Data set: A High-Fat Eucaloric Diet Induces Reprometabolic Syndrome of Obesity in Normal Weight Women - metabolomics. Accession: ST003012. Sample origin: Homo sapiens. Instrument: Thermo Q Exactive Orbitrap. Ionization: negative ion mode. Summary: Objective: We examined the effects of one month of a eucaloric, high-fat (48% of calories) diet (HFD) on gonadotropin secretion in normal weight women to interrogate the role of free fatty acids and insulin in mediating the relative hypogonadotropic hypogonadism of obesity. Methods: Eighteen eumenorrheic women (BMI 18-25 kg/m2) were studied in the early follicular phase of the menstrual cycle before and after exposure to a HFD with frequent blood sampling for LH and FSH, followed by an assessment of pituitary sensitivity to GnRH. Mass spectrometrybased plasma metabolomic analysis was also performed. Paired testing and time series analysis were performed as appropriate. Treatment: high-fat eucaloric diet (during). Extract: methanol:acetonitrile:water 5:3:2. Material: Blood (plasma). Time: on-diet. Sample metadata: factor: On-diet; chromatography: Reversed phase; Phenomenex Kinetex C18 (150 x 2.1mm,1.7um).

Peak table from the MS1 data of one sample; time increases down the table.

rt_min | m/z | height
4.18 | 98.035 | 1.7e5
4.18 | 154.061 | 1.6e5
4.18 | 101.034 | 1.2e5
4.18 | 84.019 | 9.0e4
4.18 | 170.056 | 7.0e4
4.18 | 182.056 | 6.1e4
4.18 | 165.041 | 5.4e4
4.18 | 178.932 | 5.2e4
4.18 | 69.016 | 4.9e4
4.18 | 85.039 | 4.8e4
4.18 | 142.061 | 4.7e4
4.18 | 123.038 | 4.4e4
4.18 | 109.003 | 4.4e4
4.18 | 167.045 | 4.4e4
4.18 | 128.045 | 4.3e4
4.18 | 209.068 | 4.2e4
4.18 | 144.040 | 3.1e4
4.18 | 197.067 | 2.7e4
4.19 | 161.893 | 3.7e5
4.19 | 164.895 | 3.7e5
4.19 | 158.892 | 3.5e5
4.19 | 240.871 | 3.4e5
4.19 | 132.922 | 2.9e5
4.19 | 160.975 | 2.8e5
4.19 | 238.870 | 2.4e5
4.19 | 234.872 | 2.1e5
4.19 | 217.003 | 2.0e5
4.19 | 180.965 | 1.8e5
4.19 | 239.871 | 1.4e5
4.19 | 134.959 | 8.2e4
4.19 | 238.954 | 7.9e4
4.19 | 152.970 | 6.2e4
4.19 | 196.905 | 5.9e4
4.19 | 172.885 | 4.4e4
4.19 | 190.888 | 4.1e4
4.19 | 96.044 | 4.1e4
4.19 | 133.922 | 3.2e4
4.19 | 125.928 | 3.2e4
4.19 | 184.072 | 3.2e4
4.19 | 212.937 | 3.2e4
4.19 | 258.944 | 3.1e4
4.19 | 288.899 | 2.5e4
4.19 | 198.905 | 2.4e4
4.19 | 253.987 | 2.9e4
4.21 | 110.023 | 1.2e5
4.21 | 92.013 | 2.3e4
4.22 | 146.960 | 3.7e5
4.22 | 236.870 | 1.4e5
4.22 | 118.965 | 1.2e5
4.22 | 96.976 | 1.0e5
4.22 | 246.887 | 7.2e4
4.22 | 132.980 | 6.0e4
4.22 | 196.943 | 5.7e4
4.22 | 260.902 | 5.1e4
4.22 | 90.970 | 4.1e4
4.22 | 168.948 | 2.8e4
4.22 | 237.871 | 2.5e5
4.22 | 224.938 | 1.5e5
4.22 | 162.030 | 4.7e4
4.22 | 153.041 | 2.4e4
4.22 | 372.809 | 2.2e4
4.22 | 122.043 | 1.9e4
4.23 | 200.880 | 5.0e4
4.23 | 150.937 | 4.7e4
4.23 | 136.014 | 3.9e4
4.23 | 260.941 | 2.6e4
4.23 | 206.057 | 2.5e4
4.23 | 214.896 | 2.2e4
4.23 | 256.910 | 4.5e4
4.23 | 195.052 | 2.6e4
4.23 | 207.052 | 2.4e4
4.23 | 142.943 | 1.9e4
4.24 | 96.976 | 7.4e4
4.25 | 100.998 | 1.2e5
4.26 | 241.870 | 2.2e4
4.26 | 156.907 | 2.1e4
4.26 | 131.983 | 1.9e4
4.26 | 256.820 | 1.8e4
4.26 | 270.926 | 1.8e4
4.27 | 175.959 | 3.3e4
4.28 | 107.037 | 2.4e4
4.28 | 113.925 | 1.6e4
4.29 | 100.998 | 1.9e5
4.29 | 188.887 | 2.8e4
4.29 | 187.888 | 2.2e4
4.29 | 158.056 | 2.0e4
4.29 | 172.997 | 1.7e4
4.32 | 155.056 | 1.8e4
4.33 | 140.939 | 1.6e4
4.33 | 233.924 | 1.6e4
4.33 | 131.081 | 1.4e4
4.33 | 110.071 | 1.4e4
4.34 | 100.998 | 2.0e5
4.34 | 185.056 | 1.6e4
4.34 | 116.936 | 1.4e4
4.35 | 183.934 | 2.4e4
4.35 | 117.931 | 2.3e4
4.35 | 147.920 | 2.0e4
4.35 | 256.846 | 1.4e4
4.35 | 200.067 | 1.3e4
4.36 | 130.928 | 1.5e4
4.37 | 269.983 | 1.5e4
4.39 | 210.921 | 1.5e4
4.39 | 292.946 | 1.4e4
4.39 | 137.071 | 1.4e4
4.39 | 182.961 | 1.2e4
4.40 | 254.865 | 2.6e4
4.40 | 83.026 | 2.2e4
4.40 | 176.894 | 1.1e4
4.41 | 192.890 | 1.3e4
4.41 | 173.104 | 1.2e4
4.42 | 256.866 | 3.3e4
4.42 | 252.865 | 1.3e4
4.43 | 400.763 | 1.2e4
4.44 | 192.041 | 1.1e4
4.44 | 250.867 | 2.1e4
4.46 | 188.057 | 1.0e4
4.47 | 90.026 | 1.1e4
4.48 | 269.861 | 1.8e4
4.48 | 161.011 | 1.6e4
4.48 | 171.077 | 1.5e4
4.49 | 255.866 | 1.4e4
4.49 | 141.055 | 1.2e4
4.49 | 122.032 | 9.9e3
4.50 | 116.924 | 5.1e4
4.50 | 115.002 | 2.4e4
4.50 | 94.982 | 1.7e4
4.50 | 126.066 | 1.4e4
4.50 | 196.910 | 1.3e4
4.50 | 176.949 | 1.2e4
4.50 | 113.925 | 1.2e4
4.50 | 176.970 | 1.2e4
4.50 | 183.040 | 1.2e4
4.50 | 172.965 | 1.1e4
4.50 | 212.937 | 1.1e4
4.50 | 135.038 | 1.0e4
4.50 | 136.039 | 1.0e4
4.50 | 157.005 | 9.8e3
4.51 | 117.931 | 1.2e4
4.52 | 272.861 | 2.9e4
4.52 | 253.866 | 2.4e4
4.52 | 266.862 | 2.0e4
4.52 | 270.860 | 1.7e4
4.52 | 221.068 | 1.2e4
4.53 | 169.025 | 1.5e4
4.53 | 172.965 | 1.2e4
4.53 | 137.966 | 1.2e4
4.53 | 139.061 | 9.5e3
4.53 | 151.014 | 1.3e4
4.53 | 141.091 | 1.1e4
4.53 | 207.052 | 1.0e4
4.53 | 271.861 | 1.0e4
4.54 | 176.949 | 1.2e4
4.55 | 222.955 | 1.2e4
4.55 | 311.902 | 1.1e4
4.55 | 242.943 | 9.9e3
4.56 | 184.036 | 1.2e4
4.57 | 175.958 | 1.1e4
4.57 | 162.019 | 1.0e4
4.57 | 192.041 | 9.7e3
4.59 | 99.990 | 1.5e4
4.59 | 172.964 | 1.2e4
4.60 | 202.903 | 1.4e4
4.60 | 146.071 | 1.2e4
4.60 | 90.932 | 1.2e4
4.60 | 86.006 | 1.1e4
4.60 | 183.934 | 1.2e4
4.60 | 157.005 | 1.2e4
4.60 | 125.071 | 1.1e4
4.60 | 164.082 | 1.1e4
4.61 | 196.910 | 1.2e4
4.61 | 147.040 | 1.1e4
4.62 | 113.925 | 1.1e4
4.62 | 184.036 | 9.9e3
4.63 | 83.026 | 1.8e4
4.63 | 214.949 | 1.5e4
4.63 | 222.955 | 1.2e4
4.63 | 136.039 | 1.1e4
4.63 | 155.056 | 1.0e4
4.63 | 149.054 | 9.7e3
4.63 | 183.040 | 9.7e3
4.63 | 130.928 | 9.4e3
4.63 | 185.056 | 1.3e4
4.63 | 112.026 | 1.2e4
4.64 | 128.009 | 1.3e4
4.64 | 77.968 | 1.2e4
4.64 | 93.000 | 1.2e4
4.64 | 150.946 | 1.2e4
4.64 | 122.031 | 9.2e3
4.67 | 112.022 | 1.1e4
4.67 | 176.894 | 1.0e4
4.67 | 269.983 | 9.8e3
4.68 | 192.041 | 1.1e4
4.68 | 141.091 | 1.1e4
4.68 | 158.045 | 1.0e4
4.69 | 256.919 | 1.3e4
4.69 | 172.965 | 1.3e4
4.69 | 116.934 | 1.1e4
4.70 | 124.998 | 1.3e4
4.70 | 88.039 | 1.2e4
